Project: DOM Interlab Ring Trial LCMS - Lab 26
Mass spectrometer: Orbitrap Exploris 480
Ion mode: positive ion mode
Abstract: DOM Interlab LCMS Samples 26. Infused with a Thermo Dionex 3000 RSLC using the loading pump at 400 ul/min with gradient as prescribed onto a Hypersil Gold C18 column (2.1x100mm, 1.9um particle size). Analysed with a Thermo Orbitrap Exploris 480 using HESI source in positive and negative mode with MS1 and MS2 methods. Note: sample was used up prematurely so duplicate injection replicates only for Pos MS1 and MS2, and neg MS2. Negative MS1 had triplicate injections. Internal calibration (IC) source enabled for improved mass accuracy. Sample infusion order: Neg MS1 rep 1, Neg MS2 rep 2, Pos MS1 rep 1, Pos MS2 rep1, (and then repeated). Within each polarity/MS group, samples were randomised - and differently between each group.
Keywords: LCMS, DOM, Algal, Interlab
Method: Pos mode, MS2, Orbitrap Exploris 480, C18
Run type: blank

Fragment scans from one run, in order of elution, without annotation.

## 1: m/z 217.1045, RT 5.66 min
Strong [over 50%]	202.078 217.105
Medium [10 to 50%]	203.082
Weak [up to 10%]	71.981 209.192

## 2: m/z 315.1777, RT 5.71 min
Strong [over 50%]	202.078 315.178
Medium [10 to 50%]	203.084
Weak [up to 10%]	53.031 81.927 104.955 177.073 212.871 287.316 289.724

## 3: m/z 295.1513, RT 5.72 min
Strong [over 50%]	202.078
Medium [10 to 50%]	203.084 295.152
Weak [up to 10%]	66.081 98.133 122.053 123.042 123.080 179.069 181.084 182.043 221.115 235.130 237.109

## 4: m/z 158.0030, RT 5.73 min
Strong [over 50%]	125.003
Medium [10 to 50%]	97.008 106.992 148.019 158.003
Weak [up to 10%]	78.997 120.024 130.008 134.987 147.023 152.997

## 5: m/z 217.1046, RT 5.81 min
Strong [over 50%]	202.078 217.105
Medium [10 to 50%]	203.085
Weak [up to 10%]	55.038 97.104

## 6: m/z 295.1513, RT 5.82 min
Strong [over 50%]	202.078 295.152
Medium [10 to 50%]	203.083 237.110
Weak [up to 10%]	63.058 94.130 111.896 123.042 123.080 158.038 179.106 221.115 235.131 273.205

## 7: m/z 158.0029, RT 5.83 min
Strong [over 50%]	125.003
Medium [10 to 50%]	106.992 148.018 158.003
Weak [up to 10%]	78.997 97.008 120.023 130.008 152.998

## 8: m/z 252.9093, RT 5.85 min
Strong [over 50%]	202.078
Medium [10 to 50%]	121.966 123.042 144.982 185.903 203.085 229.893
Weak [up to 10%]	51.898 91.007 93.070 95.085 109.101 113.060 113.995 115.917 126.867 137.096 179.068 193.122 195.101 206.877 235.133 252.909

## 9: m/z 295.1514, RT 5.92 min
Strong [over 50%]	202.078 295.151
Medium [10 to 50%]	123.042 179.104 203.085 237.110
Weak [up to 10%]	123.080 181.084 193.084 221.115 223.094 227.854 235.131 272.335

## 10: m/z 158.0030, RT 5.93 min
Strong [over 50%]	125.003
Medium [10 to 50%]	97.008 106.992 148.019 158.003
Weak [up to 10%]	78.997 130.008

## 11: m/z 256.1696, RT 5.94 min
Strong [over 50%]	202.078
Medium [10 to 50%]	167.086 168.089 203.083
Weak [up to 10%]	93.010 102.890 113.060 123.964 129.007 133.983 157.806 239.128

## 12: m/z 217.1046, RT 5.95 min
Strong [over 50%]	202.078 217.105
Medium [10 to 50%]	203.084
Weak [up to 10%]	80.948 133.848

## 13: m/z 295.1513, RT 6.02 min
Strong [over 50%]	202.078 295.152
Medium [10 to 50%]	123.042 203.083 235.131 237.110
Weak [up to 10%]	72.914 76.895 121.015 163.177 177.089 179.104 186.932 188.057

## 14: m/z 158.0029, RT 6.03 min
Strong [over 50%]	125.003
Medium [10 to 50%]	97.008 106.992 148.019 158.003
Weak [up to 10%]	78.997 120.023 130.008 134.987

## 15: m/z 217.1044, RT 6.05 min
Strong [over 50%]	202.078 217.105
Medium [10 to 50%]	203.083
Weak [up to 10%]	70.048 111.045 155.070 169.126 175.112

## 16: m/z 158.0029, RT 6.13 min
Strong [over 50%]	125.002
Medium [10 to 50%]	97.008 106.992 148.018 158.003
Weak [up to 10%]	78.997 130.008 152.997

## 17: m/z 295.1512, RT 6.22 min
Strong [over 50%]	202.078
Medium [10 to 50%]	203.083 295.151
Weak [up to 10%]	51.950 123.042 123.080 171.997 176.877 176.959 179.002 181.084 203.095 235.130 237.110 288.204

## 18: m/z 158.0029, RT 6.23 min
Strong [over 50%]	125.003
Medium [10 to 50%]	106.992 148.019 158.003
Weak [up to 10%]	78.997 97.008 120.024 130.008 152.998

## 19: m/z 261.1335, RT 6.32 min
Strong [over 50%]	73.065 202.078
Medium [10 to 50%]	203.083 261.131
Weak [up to 10%]	55.893 110.127 112.112 129.032

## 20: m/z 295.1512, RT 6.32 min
Strong [over 50%]	202.078 295.152
Medium [10 to 50%]	203.084 237.110
Weak [up to 10%]	75.890 81.051 109.101 123.042 174.133 177.089 181.084 185.815 235.131

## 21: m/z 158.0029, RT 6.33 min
Strong [over 50%]	125.002
Medium [10 to 50%]	97.008 106.992 148.018 158.003
Weak [up to 10%]	78.997 120.024 130.008 134.987 147.023 152.997

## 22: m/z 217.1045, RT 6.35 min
Strong [over 50%]	202.078 217.105
Medium [10 to 50%]	203.083
Weak [up to 10%]	66.903 136.076 140.988

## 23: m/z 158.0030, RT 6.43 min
Strong [over 50%]	125.003
Medium [10 to 50%]	97.008 106.992 148.018 158.003
Weak [up to 10%]	78.997 116.976 120.024 130.008 152.997

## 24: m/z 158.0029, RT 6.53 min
Strong [over 50%]	125.002
Medium [10 to 50%]	97.008 106.992 148.018 158.003
Weak [up to 10%]	78.997 120.023 130.008 152.998

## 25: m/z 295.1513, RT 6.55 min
Strong [over 50%]	202.078 295.152
Medium [10 to 50%]	123.041 237.110
Weak [up to 10%]	59.959 90.948 123.081 195.099 203.083 221.115

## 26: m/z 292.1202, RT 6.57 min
Strong [over 50%]	202.078 292.120
Medium [10 to 50%]	203.083
Weak [up to 10%]	52.052 98.989 118.968 207.093 277.097 290.317

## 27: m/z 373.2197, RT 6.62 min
Strong [over 50%]	202.078 373.220
Medium [10 to 50%]	203.084
Weak [up to 10%]	58.981 201.246 367.055

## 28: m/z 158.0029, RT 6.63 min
Strong [over 50%]	125.003
Medium [10 to 50%]	97.008 106.992 148.018 158.003
Weak [up to 10%]	78.997 120.024 130.008 152.998

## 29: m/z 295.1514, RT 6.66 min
Strong [over 50%]	202.078
Medium [10 to 50%]	123.042 203.085 295.151
Weak [up to 10%]	55.018 108.928 121.866 129.833 152.824 153.044 177.089 232.833 235.130 237.110 248.732

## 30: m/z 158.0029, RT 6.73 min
Strong [over 50%]	125.003
Medium [10 to 50%]	97.008 106.992 148.019 158.003
Weak [up to 10%]	78.997 127.007 130.008 147.023 152.997

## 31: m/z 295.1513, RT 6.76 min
Strong [over 50%]	202.078 295.152
Medium [10 to 50%]	123.042 203.084
Weak [up to 10%]	67.000 96.035 123.081 136.166 137.057 181.084 235.132 237.110

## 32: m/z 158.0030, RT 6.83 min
Strong [over 50%]	125.002
Medium [10 to 50%]	106.992 148.018 158.003
Weak [up to 10%]	78.997 97.008 120.023 127.007 130.008 152.998

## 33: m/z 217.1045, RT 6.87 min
Strong [over 50%]	202.078 217.105
Medium [10 to 50%]	203.082
Weak [up to 10%]	80.948 157.154 175.112 199.148

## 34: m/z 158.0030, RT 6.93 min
Strong [over 50%]	125.003
Medium [10 to 50%]	97.008 106.992 148.019 158.003
Weak [up to 10%]	78.997 120.024 130.008 152.997

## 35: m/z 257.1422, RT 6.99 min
Strong [over 50%]	201.081 257.142
Medium [10 to 50%]	200.077 202.078
Weak [up to 10%]	69.039 93.028 113.060 124.118 126.021 171.827 189.900 199.083 203.085 239.182

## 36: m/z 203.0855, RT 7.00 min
Strong [over 50%]	203.083
Medium [10 to 50%]	185.132
Weak [up to 10%]	47.903 81.930 143.086 143.857 175.112

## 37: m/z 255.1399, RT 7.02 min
Strong [over 50%]	198.081 199.085
Medium [10 to 50%]	202.078
Weak [up to 10%]	91.032 97.065 99.044 99.081 111.044 121.101 121.966 122.975 123.042 123.964 126.086 128.865 137.097 144.982 159.950 162.993 187.902 203.085 231.892 237.112 247.868

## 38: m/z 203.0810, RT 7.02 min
Strong [over 50%]	203.083
Weak [up to 10%]	83.086 104.873 147.117 151.945 157.102 161.097 198.975

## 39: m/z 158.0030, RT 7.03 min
Strong [over 50%]	125.003
Medium [10 to 50%]	106.992 148.019 158.003
Weak [up to 10%]	78.997 97.008 120.024 130.008 152.997

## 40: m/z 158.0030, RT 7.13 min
Strong [over 50%]	125.003
Medium [10 to 50%]	97.008 106.992 148.019 158.003
Weak [up to 10%]	78.997 120.023 130.008 147.023 152.997
